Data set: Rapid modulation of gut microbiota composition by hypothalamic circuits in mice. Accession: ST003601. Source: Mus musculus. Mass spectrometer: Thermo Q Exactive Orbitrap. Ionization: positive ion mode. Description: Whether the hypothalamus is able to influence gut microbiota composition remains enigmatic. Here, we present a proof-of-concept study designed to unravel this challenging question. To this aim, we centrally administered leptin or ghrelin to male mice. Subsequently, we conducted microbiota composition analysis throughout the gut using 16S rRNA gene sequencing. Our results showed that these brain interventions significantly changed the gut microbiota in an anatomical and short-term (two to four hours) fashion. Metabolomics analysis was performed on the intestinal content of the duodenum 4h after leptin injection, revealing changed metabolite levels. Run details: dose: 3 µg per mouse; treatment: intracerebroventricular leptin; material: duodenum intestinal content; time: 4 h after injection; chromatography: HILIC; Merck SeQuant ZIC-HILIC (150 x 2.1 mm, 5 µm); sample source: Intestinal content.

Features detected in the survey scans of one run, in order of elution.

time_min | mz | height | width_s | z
8.68 | 60.045 | 6.1e5 | 39 | -
8.68 | 142.123 | 4.8e5 | 13 | -
8.68 | 146.109 | 4.7e5 | 13 | -
8.68 | 116.107 | 3.8e5 | 22 | -
8.68 | 445.265 | 3.5e5 | 16 | -
8.68 | 72.081 | 3.2e5 | 39 | -
8.68 | 360.212 | 3.2e5 | 13 | -
8.68 | 374.228 | 2.6e5 | 26 | -
8.68 | 128.107 | 2.4e5 | 23 | -
8.68 | 488.308 | 2.3e5 | 26 | -
8.68 | 218.138 | 2.3e5 | 13 | -
8.68 | 444.281 | 2.2e5 | 16 | -
8.68 | 195.123 | 1.5e5 | 78 | -
8.68 | 388.253 | 1.3e5 | 78 | -
8.68 | 67.029 | 1.2e5 | 78 | -
8.68 | 129.105 | 1.1e5 | 19 | -
8.68 | 188.128 | 9.3e4 | 19 | -
8.68 | 73.076 | 9.1e4 | 23 | -
8.74 | 731.605 | 1.5e6 | 10 | 1
8.74 | 132.142 | 1.1e6 | 19 | -
8.74 | 79.029 | 6.1e5 | 35 | -
8.74 | 147.115 | 5.6e5 | 19 | -
8.74 | 759.635 | 5.4e5 | 13 | -
8.74 | 67.042 | 5.3e5 | 29 | -
8.74 | 312.191 | 4.5e5 | 13 | -
8.74 | 87.044 | 3.5e5 | 19 | -
8.74 | 101.071 | 1.0e5 | 46 | -
8.79 | 173.128 | 1.2e6 | 13 | -
8.79 | 345.213 | 1.1e6 | 10 | -
8.79 | 717.589 | 8.7e5 | 13 | 1
8.79 | 415.254 | 5.6e5 | 16 | -
8.79 | 184.072 | 5.4e5 | 23 | -
8.79 | 235.111 | 3.1e5 | 13 | -
8.79 | 184.065 | 2.4e5 | 16 | -
8.79 | 437.239 | 1.7e5 | 16 | -
8.79 | 364.188 | 1.2e5 | 19 | -
8.79 | 93.045 | 1.0e5 | 16 | -
8.79 | 174.128 | 8.5e4 | 20 | -
8.85 | 721.584 | 7.9e5 | 13 | -
8.85 | 144.081 | 6.2e5 | 19 | -
8.85 | 130.109 | 6.0e5 | 26 | -
8.85 | 132.081 | 5.9e5 | 13 | -
8.85 | 719.569 | 4.0e5 | 16 | -
8.85 | 350.174 | 2.1e5 | 23 | -
8.85 | 158.117 | 1.3e5 | 23 | -
8.90 | 61.040 | 9.6e5 | 16 | -
8.90 | 114.091 | 9.0e5 | 23 | -
8.90 | 102.091 | 7.4e5 | 55 | -
8.90 | 132.138 | 4.4e5 | 13 | -
8.90 | 383.228 | 3.1e5 | 13 | -
8.90 | 391.200 | 2.7e5 | 10 | -
8.90 | 560.308 | 2.6e5 | 23 | -
8.90 | 474.292 | 1.8e5 | 10 | -
8.90 | 69.045 | 1.8e5 | 23 | -
8.90 | 160.097 | 1.7e5 | 10 | -
8.90 | 359.103 | 1.5e5 | 16 | -
8.90 | 306.148 | 1.2e5 | 20 | -
8.90 | 246.133 | 1.2e5 | 16 | -
8.90 | 83.070 | 8.8e4 | 39 | -
8.90 | 83.073 | 5.1e4 | 39 | -
8.96 | 176.128 | 8.6e5 | 20 | -
8.96 | 274.176 | 5.6e5 | 33 | -
8.96 | 223.108 | 5.0e5 | 16 | -
8.96 | 417.234 | 4.4e5 | 10 | -
8.96 | 182.048 | 3.9e5 | 20 | -
8.96 | 114.055 | 3.0e5 | 10 | -
8.96 | 431.250 | 2.0e5 | 20 | -
8.96 | 68.050 | 6.3e4 | 33 | -
9.01 | 171.149 | 1.1e6 | 13 | -
9.01 | 134.117 | 4.1e5 | 16 | -
9.01 | 131.082 | 1.6e5 | 29 | -
9.01 | 506.360 | 1.4e5 | 23 | -
9.01 | 182.081 | 1.4e5 | 16 | -
9.01 | 81.042 | 1.1e5 | 20 | -
9.01 | 118.122 | 8.1e4 | 16 | -
9.07 | 84.057 | 1.0e6 | 103 | -
9.07 | 131.118 | 6.9e5 | 13 | -
9.07 | 508.339 | 3.7e5 | 13 | -
9.07 | 433.265 | 3.1e5 | 20 | -
9.07 | 659.339 | 1.6e5 | 16 | -
9.07 | 113.071 | 1.2e5 | 16 | -
9.12 | 482.324 | 1.5e6 | 10 | -
9.12 | 267.134 | 9.6e5 | 13 | -
9.12 | 518.323 | 7.4e5 | 16 | 1
9.12 | 150.051 | 6.9e5 | 10 | -
9.12 | 229.154 | 5.9e5 | 13 | -
9.12 | 60.045 | 4.7e5 | 20 | -
9.12 | 83.081 | 3.5e5 | 20 | -
9.12 | 322.106 | 3.2e5 | 10 | -
9.12 | 168.077 | 1.2e5 | 10 | -
9.12 | 822.401 | 1.2e5 | 16 | -
9.12 | 84.044 | 9.1e4 | 20 | -
9.12 | 130.533 | 6.0e4 | 20 | -
9.12 | 376.321 | 5.8e4 | 59 | -
9.12 | 97.063 | 4.6e4 | 23 | -
9.17 | 143.118 | 1.5e6 | 16 | -
9.17 | 172.097 | 1.4e6 | 13 | 1
9.17 | 158.068 | 1.4e6 | 13 | -
9.17 | 155.069 | 1.3e6 | 13 | -
9.17 | 145.133 | 9.2e5 | 13 | -
9.17 | 64.016 | 9.1e5 | 13 | -
9.17 | 104.053 | 8.4e5 | 13 | -
9.17 | 168.065 | 5.6e5 | 10 | -
9.17 | 102.055 | 5.3e5 | 16 | -
9.17 | 147.076 | 4.7e5 | 10 | -
9.17 | 559.308 | 3.6e5 | 10 | -
9.17 | 130.050 | 3.3e5 | 13 | -
9.17 | 486.291 | 3.0e5 | 13 | -
9.17 | 151.055 | 2.9e5 | 13 | -
9.17 | 179.064 | 8.8e4 | 42 | -
9.23 | 163.053 | 2.7e5 | 16 | -
9.23 | 331.197 | 1.9e5 | 10 | -
9.23 | 502.287 | 1.5e5 | 13 | -
9.23 | 532.297 | 1.4e5 | 13 | -
9.23 | 194.048 | 1.1e5 | 29 | -
9.23 | 189.160 | 1.1e5 | 13 | -
9.23 | 227.139 | 1.0e5 | 10 | -
9.23 | 226.118 | 9.0e4 | 29 | -
9.23 | 213.983 | 8.5e4 | 49 | -
9.23 | 81.064 | 6.9e4 | 75 | -
9.23 | 175.110 | 5.0e4 | 33 | -
9.28 | 161.092 | 1.3e6 | 20 | -
9.28 | 179.040 | 1.2e6 | 13 | -
9.28 | 177.043 | 1.1e6 | 16 | -
9.28 | 141.066 | 1.1e6 | 10 | -
9.28 | 713.066 | 1.1e6 | 10 | -
9.28 | 137.046 | 9.6e5 | 68 | -
9.28 | 711.069 | 9.2e5 | 10 | -
9.28 | 715.063 | 8.8e5 | 10 | -
9.28 | 338.050 | 5.5e5 | 10 | -
9.28 | 717.060 | 5.2e5 | 10 | -
9.28 | 181.037 | 4.5e5 | 10 | -
9.28 | 144.065 | 4.4e5 | 13 | -
9.28 | 709.073 | 4.1e5 | 10 | -
9.28 | 88.064 | 3.5e5 | 10 | -
9.28 | 340.047 | 3.5e5 | 10 | -
9.28 | 310.149 | 3.1e5 | 13 | -
9.28 | 336.052 | 2.8e5 | 10 | -
9.28 | 285.047 | 2.5e5 | 10 | -
9.28 | 461.260 | 2.1e5 | 32 | -
9.28 | 162.057 | 2.1e5 | 20 | -
9.28 | 129.102 | 2.0e5 | 13 | -
9.28 | 342.044 | 1.6e5 | 13 | -
9.28 | 352.186 | 1.4e5 | 23 | -
9.28 | 287.044 | 1.4e5 | 10 | -
9.28 | 76.039 | 1.3e5 | 33 | -
9.28 | 371.228 | 1.1e5 | 36 | -
9.28 | 599.340 | 1.1e5 | 13 | -
9.28 | 184.933 | 7.4e4 | 13 | -
9.28 | 124.040 | 6.2e4 | 20 | -
9.28 | 502.498 | 4.0e4 | 26 | -
9.34 | 176.164 | 9.0e5 | 10 | -
9.34 | 449.206 | 4.2e4 | 13 | -
9.39 | 318.202 | 1.5e6 | 13 | -
9.39 | 261.144 | 1.2e6 | 16 | -
9.39 | 74.060 | 8.0e5 | 16 | -
9.39 | 281.149 | 5.4e5 | 13 | -
9.39 | 150.112 | 4.5e5 | 13 | -
9.39 | 134.117 | 2.7e5 | 13 | -
9.39 | 156.077 | 2.1e5 | 13 | -
9.39 | 363.169 | 2.0e5 | 13 | -
9.39 | 120.065 | 2.0e5 | 45 | -
9.39 | 243.134 | 1.6e5 | 13 | -
9.39 | 405.213 | 1.2e5 | 16 | -
9.39 | 470.333 | 1.1e5 | 16 | -
9.39 | 513.302 | 1.0e5 | 23 | -
9.39 | 142.050 | 8.0e4 | 26 | -
9.39 | 108.057 | 6.7e4 | 55 | -
9.39 | 506.493 | 4.9e4 | 42 | -
9.39 | 250.128 | 4.7e4 | 20 | -
9.45 | 434.206 | 1.3e6 | 10 | -
9.45 | 90.091 | 1.2e6 | 13 | -
9.45 | 334.185 | 1.1e6 | 13 | 1
9.45 | 61.040 | 7.4e5 | 36 | -
9.45 | 477.282 | 7.3e5 | 13 | -
9.45 | 167.048 | 7.0e5 | 13 | -
9.45 | 86.096 | 6.9e5 | 23 | -
9.45 | 304.186 | 6.5e5 | 23 | 1
9.45 | 389.239 | 6.0e5 | 13 | -
9.45 | 202.118 | 4.0e5 | 16 | -
9.45 | 357.213 | 3.0e5 | 23 | -
9.45 | 186.112 | 2.7e5 | 13 | -
9.45 | 186.076 | 2.3e5 | 13 | -
9.45 | 401.239 | 2.3e5 | 33 | -
9.45 | 350.173 | 1.7e5 | 13 | -
9.45 | 132.097 | 1.7e5 | 16 | -
9.45 | 501.302 | 1.3e5 | 13 | -
9.45 | 130.061 | 1.3e5 | 36 | -
9.45 | 318.148 | 1.3e5 | 13 | -
9.45 | 421.210 | 1.1e5 | 16 | -
9.45 | 451.220 | 9.0e4 | 13 | -
9.45 | 407.195 | 9.0e4 | 13 | -
9.45 | 297.144 | 8.6e4 | 42 | -
9.45 | 308.197 | 7.6e4 | 32 | -
9.45 | 176.128 | 7.1e4 | 33 | -
9.45 | 224.012 | 6.9e4 | 39 | -
9.45 | 100.039 | 6.1e4 | 59 | -
9.45 | 158.081 | 6.0e4 | 13 | -
9.45 | 109.072 | 4.8e4 | 29 | -
9.45 | 95.056 | 4.2e4 | 16 | -
9.45 | 130.123 | 4.1e4 | 16 | -
9.45 | 110.060 | 3.1e4 | 26 | -
9.50 | 164.128 | 1.3e6 | 13 | -
9.50 | 377.185 | 1.0e6 | 13 | -
9.50 | 333.195 | 8.0e5 | 19 | -
9.50 | 182.985 | 7.0e5 | 61 | -
9.50 | 160.097 | 4.4e5 | 16 | -
9.50 | 215.139 | 3.9e5 | 20 | -
9.50 | 88.039 | 3.5e5 | 52 | -
9.50 | 446.260 | 3.3e5 | 26 | -
9.50 | 397.244 | 2.6e5 | 16 | -
9.50 | 330.202 | 2.6e5 | 20 | -
9.50 | 83.080 | 2.2e5 | 19 | -
9.50 | 346.197 | 1.6e5 | 13 | -
9.50 | 194.117 | 1.5e5 | 52 | -
9.50 | 128.082 | 1.5e5 | 29 | -
9.50 | 106.053 | 1.0e5 | 36 | -
9.50 | 197.001 | 9.4e4 | 42 | -
9.50 | 184.985 | 8.8e4 | 32 | -
9.50 | 172.956 | 8.6e4 | 55 | -
9.50 | 143.081 | 8.2e4 | 55 | -
9.50 | 126.055 | 6.2e4 | 20 | -
9.50 | 97.040 | 5.8e4 | 52 | -
9.50 | 228.196 | 5.2e4 | 26 | -
9.50 | 432.226 | 4.6e4 | 20 | -
9.50 | 124.076 | 4.5e4 | 39 | -
9.55 | 456.281 | 1.2e6 | 13 | -
9.55 | 74.096 | 1.2e6 | 68 | -
9.55 | 295.128 | 6.7e5 | 16 | 1
9.55 | 286.176 | 4.1e5 | 29 | -
9.55 | 373.244 | 3.5e5 | 10 | -
9.55 | 174.112 | 3.4e5 | 19 | -
9.55 | 283.128 | 3.1e5 | 10 | -
9.55 | 190.107 | 3.1e5 | 13 | -
9.55 | 417.234 | 2.7e5 | 16 | -
9.55 | 460.276 | 2.6e5 | 23 | -
9.55 | 589.843 | 1.9e5 | 13 | -
9.55 | 111.055 | 1.4e5 | 36 | -
9.55 | 521.512 | 1.4e5 | 55 | -
9.55 | 81.042 | 1.2e5 | 23 | -
9.55 | 391.199 | 9.1e4 | 26 | -
9.55 | 131.162 | 9.1e4 | 42 | -
9.55 | 129.066 | 8.9e4 | 55 | -
9.55 | 123.085 | 6.4e4 | 39 | -
9.55 | 168.123 | 6.4e4 | 39 | -
9.55 | 514.286 | 5.9e4 | 29 | -
9.55 | 145.985 | 5.7e4 | 29 | -
9.55 | 180.102 | 4.3e4 | 29 | -
9.61 | 73.084 | 1.4e6 | 10 | -
9.61 | 136.043 | 4.5e5 | 13 | -
9.61 | 462.235 | 4.3e5 | 19 | -
9.61 | 247.128 | 3.8e5 | 16 | -
9.61 | 126.104 | 3.3e5 | 10 | -
9.61 | 782.569 | 3.1e5 | 26 | -
9.61 | 131.081 | 3.1e5 | 13 | -
9.61 | 416.250 | 2.7e5 | 29 | -
9.61 | 533.272 | 2.7e5 | 16 | -
9.61 | 96.081 | 2.3e5 | 13 | -
9.61 | 125.106 | 2.3e5 | 19 | -
9.61 | 382.197 | 1.8e5 | 19 | -
9.61 | 292.132 | 1.8e5 | 29 | -
9.61 | 318.165 | 1.6e5 | 16 | -
9.61 | 338.170 | 1.6e5 | 19 | -
9.61 | 83.049 | 1.4e5 | 19 | -
9.61 | 141.102 | 8.8e4 | 32 | -
9.61 | 202.071 | 8.6e4 | 10 | -
9.61 | 188.128 | 8.3e4 | 45 | -
9.61 | 354.336 | 6.8e4 | 52 | -
9.61 | 789.616 | 6.4e4 | 23 | -
9.66 | 387.223 | 8.2e5 | 16 | -
9.66 | 159.113 | 3.4e5 | 16 | -
9.66 | 644.360 | 2.3e5 | 13 | -
9.66 | 273.107 | 2.0e5 | 16 | -
9.66 | 405.234 | 1.8e5 | 19 | -
9.66 | 294.181 | 1.7e5 | 19 | -
9.66 | 703.319 | 1.4e5 | 16 | -
9.66 | 96.057 | 8.6e4 | 75 | -
9.66 | 83.051 | 7.8e4 | 75 | -
9.66 | 785.587 | 7.6e4 | 26 | -
9.66 | 527.318 | 5.7e4 | 33 | -
9.66 | 378.167 | 5.4e4 | 26 | -
9.72 | 246.145 | 1.5e6 | 10 | -
9.72 | 316.186 | 1.1e6 | 13 | 1
9.72 | 359.228 | 5.7e5 | 13 | 1
9.72 | 613.282 | 4.9e5 | 13 | -
9.72 | 336.158 | 4.1e5 | 19 | -
9.72 | 272.160 | 4.1e5 | 16 | -
9.72 | 520.276 | 3.7e5 | 16 | -
9.72 | 168.065 | 3.6e5 | 19 | -
9.72 | 160.133 | 2.2e5 | 16 | -
9.72 | 490.287 | 1.9e5 | 16 | -
9.72 | 200.164 | 1.9e5 | 19 | -
9.72 | 106.069 | 1.5e5 | 36 | -
9.72 | 376.186 | 9.9e4 | 19 | -
9.72 | 102.128 | 7.5e4 | 72 | -
9.72 | 167.082 | 5.8e4 | 23 | -
9.72 | 152.050 | 4.3e4 | 29 | -
9.77 | 90.091 | 1.4e6 | 42 | -
9.77 | 141.066 | 1.0e6 | 16 | -
9.77 | 86.096 | 9.8e5 | 13 | -
9.77 | 279.134 | 7.3e5 | 13 | 1
9.77 | 116.082 | 6.8e5 | 10 | -
9.77 | 148.060 | 5.2e5 | 10 | -
9.77 | 472.276 | 3.4e5 | 13 | -
9.77 | 361.208 | 3.4e5 | 42 | -
9.77 | 458.260 | 2.6e5 | 19 | -
9.77 | 399.271 | 2.4e5 | 16 | -
9.77 | 187.108 | 1.3e5 | 36 | -
9.77 | 134.106 | 1.2e5 | 26 | -
9.77 | 492.245 | 8.6e4 | 32 | -
9.77 | 487.287 | 6.9e4 | 26 | -
9.77 | 502.286 | 5.7e4 | 16 | -
9.83 | 280.129 | 1.1e6 | 10 | -
9.83 | 294.144 | 9.2e5 | 13 | -
9.83 | 64.016 | 8.9e5 | 19 | -
9.83 | 142.123 | 6.2e5 | 13 | -
9.83 | 343.197 | 5.6e5 | 19 | 1
9.83 | 587.303 | 5.3e5 | 10 | -
9.83 | 447.245 | 3.0e5 | 13 | -
9.83 | 334.197 | 2.6e5 | 19 | -
9.83 | 139.050 | 2.3e5 | 32 | -
9.83 | 306.145 | 2.2e5 | 23 | -
9.83 | 531.313 | 1.9e5 | 16 | -
9.83 | 371.265 | 1.7e5 | 16 | -
9.83 | 402.234 | 1.2e5 | 29 | -
9.83 | 83.066 | 1.1e5 | 23 | -
9.83 | 81.025 | 6.3e4 | 52 | -
9.83 | 89.115 | 5.8e4 | 29 | -
9.88 | 144.982 | 1.1e6 | 61 | -
9.88 | 162.119 | 9.1e5 | 13 | -
9.88 | 290.171 | 8.6e5 | 19 | -
9.88 | 162.118 | 8.4e5 | 16 | -
9.88 | 262.128 | 5.9e5 | 16 | -
9.88 | 163.110 | 5.5e5 | 13 | -
9.88 | 146.980 | 5.2e5 | 64 | -
9.88 | 162.103 | 3.2e5 | 13 | -
9.88 | 332.181 | 2.9e5 | 16 | -
9.88 | 162.057 | 2.7e5 | 10 | -
9.88 | 272.197 | 1.3e5 | 10 | -
9.88 | 173.128 | 1.3e5 | 23 | -
9.88 | 201.123 | 8.9e4 | 29 | -
9.88 | 517.298 | 7.8e4 | 32 | -
9.88 | 110.060 | 4.9e4 | 13 | -
9.93 | 324.155 | 6.4e5 | 22 | -
9.93 | 83.058 | 5.5e5 | 29 | -
9.93 | 120.056 | 2.7e5 | 406 | -
9.93 | 534.325 | 2.2e5 | 10 | -
9.99 | 279.191 | 1.3e6 | 13 | -
9.99 | 67.042 | 6.5e5 | 90 | -
9.99 | 192.101 | 1.8e5 | 25 | -
10.04 | 176.139 | 6.7e5 | 16 | -
10.04 | 231.145 | 6.2e5 | 19 | -
10.04 | 253.118 | 5.8e5 | 22 | -
10.04 | 92.002 | 3.1e5 | 13 | -
10.04 | 73.088 | 1.9e5 | 13 | -
10.09 | 156.042 | 5.0e5 | 16 | -
10.09 | 79.042 | 2.8e5 | 173 | -
10.14 | 117.102 | 8.3e5 | 19 | -
10.14 | 317.181 | 7.5e5 | 13 | -
10.14 | 233.149 | 3.8e5 | 19 | -
10.14 | 83.080 | 1.8e5 | 29 | -
10.19 | 148.097 | 1.3e6 | 10 | -
10.19 | 152.070 | 8.1e5 | 25 | -
10.19 | 83.058 | 4.9e5 | 35 | -
10.19 | 402.234 | 1.6e5 | 29 | -
10.19 | 488.270 | 1.1e5 | 58 | -
10.25 | 161.092 | 7.0e5 | 13 | -
10.25 | 246.144 | 5.2e5 | 13 | -
10.25 | 347.192 | 2.8e5 | 10 | -
10.30 | 76.076 | 1.0e6 | 13 | -
10.30 | 141.066 | 7.9e5 | 16 | -
10.30 | 468.318 | 6.0e5 | 10 | -
10.30 | 515.282 | 3.1e5 | 19 | -
10.30 | 334.139 | 2.8e5 | 16 | -
10.30 | 194.117 | 1.7e5 | 13 | -
10.35 | 90.055 | 1.5e6 | 38 | -
10.35 | 128.070 | 1.4e6 | 13 | -
10.35 | 138.116 | 1.2e6 | 13 | -
10.35 | 262.128 | 1.2e6 | 13 | -
10.35 | 122.096 | 1.1e6 | 13 | -
10.35 | 92.110 | 9.8e5 | 13 | -
10.35 | 123.097 | 9.6e5 | 13 | -
10.35 | 116.107 | 9.5e5 | 13 | -
10.35 | 96.044 | 6.4e5 | 19 | -
10.35 | 88.076 | 6.3e5 | 38 | -
10.35 | 142.123 | 6.1e5 | 22 | -
10.35 | 77.091 | 5.9e5 | 13 | -
10.35 | 126.055 | 5.6e5 | 13 | -
10.35 | 196.097 | 4.5e5 | 16 | -
10.35 | 186.149 | 3.9e5 | 19 | -
10.35 | 520.508 | 3.7e5 | 93 | 1
10.35 | 142.117 | 3.5e5 | 29 | -
10.35 | 73.084 | 3.4e5 | 13 | -
10.35 | 129.104 | 3.4e5 | 19 | -
10.35 | 377.202 | 2.5e5 | 25 | -
10.35 | 61.029 | 2.5e5 | 19 | -
10.35 | 81.034 | 2.3e5 | 19 | -
10.35 | 138.122 | 2.1e5 | 19 | -
10.35 | 131.090 | 1.9e5 | 32 | -
10.35 | 98.060 | 1.4e5 | 29 | -
